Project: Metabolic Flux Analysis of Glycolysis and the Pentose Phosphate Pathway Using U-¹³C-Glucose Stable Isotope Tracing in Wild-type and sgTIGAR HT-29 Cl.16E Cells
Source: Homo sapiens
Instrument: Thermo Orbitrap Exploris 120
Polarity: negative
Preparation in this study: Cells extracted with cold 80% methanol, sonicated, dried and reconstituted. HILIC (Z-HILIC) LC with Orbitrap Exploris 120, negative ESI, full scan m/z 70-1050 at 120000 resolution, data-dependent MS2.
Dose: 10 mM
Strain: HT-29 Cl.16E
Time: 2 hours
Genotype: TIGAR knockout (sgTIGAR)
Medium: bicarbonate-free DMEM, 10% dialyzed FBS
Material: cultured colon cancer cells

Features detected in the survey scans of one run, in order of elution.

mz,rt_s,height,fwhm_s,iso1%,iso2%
394.8592,342,2.0e5,2,-,-
618.7855,342,1.9e5,4,-,-
488.8772,342,1.3e6,3,-,-
586.8541,342,6.3e5,2,-,-
706.8127,342,5.0e5,3,-,-
178.9601,342,3.5e5,7,-,-
684.8308,342,3.3e5,3,-,-
296.8823,342,2.6e5,3,-,-
203.0740,342,2.6e5,4,-,-
632.7821,342,2.5e5,3,-,-
518.8450,342,2.4e5,5,-,-
279.9491,342,2.3e5,5,-,-
218.9328,342,2.1e5,3,-,-
452.8016,342,2.1e5,3,-,-
330.8793,343,6.6e5,3,-,-
298.8584,343,6.0e5,4,-,-
232.9024,343,5.1e5,3,-,-
652.7557,343,3.9e5,2,-,-
420.8680,343,3.4e5,2,-,-
521.9832,343,3.0e5,4,-,-
412.8822,343,1.7e6,5,-,-
412.8696,343,1.6e6,4,14,13
296.8948,343,1.0e6,5,-,-
556.7867,343,5.2e5,4,-,-
654.7640,343,4.6e5,2,-,-
474.8126,343,2.9e5,4,-,-
548.8151,343,2.7e5,6,-,-
247.0320,343,2.1e5,5,-,-
201.0709,343,9.2e5,4,-,-
318.8768,343,8.3e5,8,-,-
534.8049,343,7.1e5,3,-,-
306.0766,343,4.4e5,5,-,-
458.8097,343,2.9e5,3,-,-
774.7222,343,2.7e5,2,-,-
606.8904,343,2.4e5,3,-,-
676.7451,343,2.4e5,4,-,-
254.9133,344,1.4e6,4,-,-
804.7896,344,2.8e5,4,-,-
634.7452,344,2.2e5,3,-,-
641.0904,344,1.9e5,11,-,-
902.7665,344,1.8e5,4,-,-
178.9726,344,4.1e5,7,-,-
532.8287,344,3.3e5,6,-,-
74.0248,344,2.2e5,5,-,-
197.8950,344,1.6e6,4,21,-
826.7718,344,3.9e5,4,-,-
179.8844,344,3.6e5,4,-,-
608.8361,344,3.3e5,4,-,-
356.8615,344,2.5e5,3,-,-
296.8695,344,2.0e5,4,-,-
510.8589,344,5.3e5,4,-,-
229.0830,344,2.1e5,1,-,-
96.9733,345,3.3e5,4,-,-
540.0537,345,2.5e5,2,-,-
592.8187,345,1.9e5,2,-,-
96.9680,345,7.4e5,1,-,-
234.0286,345,5.8e5,2,-,-
728.7954,345,3.6e5,6,-,-
535.0370,345,3.4e5,2,-,-
465.1119,345,1.9e5,2,-,-
96.9717,345,8.0e5,2,-,-
152.9864,345,1.1e6,2,-,-
630.8182,345,7.2e5,5,-,-
73.0295,345,1.9e5,18,-,-
176.8899,345,1.9e5,8,-,-
198.8932,346,5.9e5,7,-,-
532.8410,346,1.1e6,7,-,-
194.9004,346,1.1e6,6,-,-
624.1769,346,8.7e5,2,13,-
622.1700,346,7.8e5,2,28,-
322.0445,346,6.7e5,2,-,-
736.1090,346,2.6e5,2,-,-
581.8288,346,2.2e5,2,-,-
848.7539,346,2.2e5,6,-,-
434.8641,346,1.7e6,7,-,-
293.0983,346,1.1e6,2,13,-
290.0882,346,1.0e6,2,14,-
265.1479,346,4.3e5,4,-,-
750.7774,346,4.2e5,4,-,-
397.0952,346,4.2e5,2,-,-
179.8844,346,3.8e5,4,-,-
450.8381,346,3.0e5,7,-,-
352.8612,346,2.6e5,7,-,-
299.1183,346,2.4e5,2,-,-
621.1666,346,2.2e5,2,-,-
733.0987,346,2.1e5,2,-,-
203.0229,346,2.0e5,5,-,-
135.0209,346,8.5e5,1,-,-
399.1019,346,4.6e5,2,-,-
336.8874,347,1.5e6,8,-,-
456.8461,347,6.6e5,3,-,-
136.0243,347,6.6e5,1,-,-
652.8005,347,5.7e5,5,-,-
434.8518,347,4.2e5,7,-,-
141.0169,347,1.4e6,1,-,-
117.0104,347,1.4e6,1,-,-
168.9893,347,4.8e5,20,-,-
166.9751,347,3.4e5,3,-,-
229.0119,347,3.0e5,2,-,-
870.7360,347,2.8e5,3,-,-
554.8229,347,7.9e5,4,-,-
296.9824,347,4.2e5,4,-,-
137.0275,347,3.9e5,1,-,-
674.7826,347,3.7e5,2,-,-
772.7600,347,2.7e5,4,-,-
576.8049,348,3.0e5,3,-,-
570.7970,348,1.9e5,5,-,-
71.0139,348,1.9e6,1,-,-
141.0170,348,1.4e6,4,-,-
168.9812,348,8.9e5,1,-,-
238.9770,348,4.7e5,2,-,-
247.0320,348,4.1e5,2,-,-
296.8201,348,2.3e5,2,-,-
133.0105,348,2.0e5,1,-,-
691.0268,348,1.4e6,2,12,-
275.0216,348,1.0e6,2,15,-
408.0117,348,5.9e5,2,18,-
713.0088,348,3.9e5,1,-,-
696.0434,348,3.7e5,2,-,-
331.9477,348,3.4e5,2,-,-
210.0280,348,3.3e5,1,-,-
810.9861,348,3.1e5,1,-,-
278.0317,348,2.9e5,2,-,-
133.0113,348,2.1e5,4,-,-
789.0046,348,2.0e5,1,-,-
643.9583,348,1.9e5,1,-,-
593.0497,348,9.6e5,2,12,-
545.9810,348,5.6e5,2,15,-
277.0284,348,5.0e5,2,-,-
550.9976,348,3.5e5,1,-,-
119.0170,348,3.0e5,2,-,-
598.0665,348,2.7e5,2,-,-
547.9233,348,2.6e5,1,-,-
274.0252,348,2.2e5,3,-,-
525.9414,348,2.2e5,1,-,-
565.0477,349,1.8e6,2,18,7
118.0138,349,1.3e6,2,-,-
427.9642,349,4.4e5,1,-,-
323.0286,349,3.1e5,2,-,-
645.8999,349,1.9e5,1,-,-
449.9460,349,1.9e5,1,-,-
201.0255,349,1.5e6,6,-,-
575.0812,349,1.5e6,2,-,-
448.0041,349,4.8e5,2,-,-
804.0858,349,4.6e5,1,-,-
639.0002,349,4.0e5,1,-,-
130.0874,349,3.8e5,65,-,-
568.0580,349,3.7e5,2,-,-
569.0618,349,2.2e5,2,-,-
241.0119,349,7.3e5,2,-,-
508.0126,349,6.5e5,2,26,15
429.0320,349,6.2e5,2,-,-
430.0355,349,5.6e5,2,-,-
659.0398,349,3.8e5,2,-,-
848.0934,349,2.8e5,2,-,-
203.0822,349,2.5e5,3,-,-
513.0294,349,2.4e5,2,-,-
642.0746,349,2.2e5,2,-,-
535.0372,349,2.2e5,2,-,-
118.0138,349,1.4e6,8,-,-
637.0578,349,6.1e5,2,22,-
73.0206,349,5.7e5,3,-,-
519.0412,350,1.4e6,2,9,-
89.0244,350,1.2e6,4,13,-
137.0277,350,9.0e5,3,-,-
308.0054,350,8.0e5,3,-,-
150.9707,350,3.9e5,2,-,-
80.9633,350,3.9e5,2,-,-
712.0663,350,2.0e5,2,-,-
232.0105,350,1.5e6,3,4,-
501.0307,350,1.5e6,2,14,-
158.9253,350,1.5e6,2,-,-
118.0138,350,1.3e6,1,-,-
654.0822,350,1.2e6,2,15,-
200.9472,350,5.4e5,2,-,-
119.0171,350,3.2e5,3,-,-
755.0744,350,3.1e5,3,55,-
102.9703,350,2.8e5,2,-,-
614.0891,350,2.8e5,2,-,-
892.1245,350,2.4e5,2,-,-
70.2337,350,2.1e5,2,-,-
730.0771,350,8.9e5,2,-,-
311.9768,350,7.7e5,3,-,-
87.0087,350,6.0e5,6,-,-
403.0537,350,5.3e5,2,-,-
963.0948,350,5.1e5,2,22,-
941.1125,350,4.8e5,2,25,-
523.0125,350,3.9e5,2,-,-
271.9843,350,3.7e5,2,-,-
997.6420,350,2.5e5,2,-,-
948.6539,350,2.4e5,1,-,-
865.1182,351,1.2e6,2,19,-
443.0462,351,9.7e5,3,10,-
387.9717,351,2.7e5,3,-,-
274.0085,351,2.6e5,3,-,-
887.1000,351,2.3e5,2,-,-
259.0224,351,4.6e5,2,-,-
195.0331,351,3.7e5,2,-,-
377.0336,351,3.4e5,3,-,-
129.0193,351,2.3e5,2,-,-
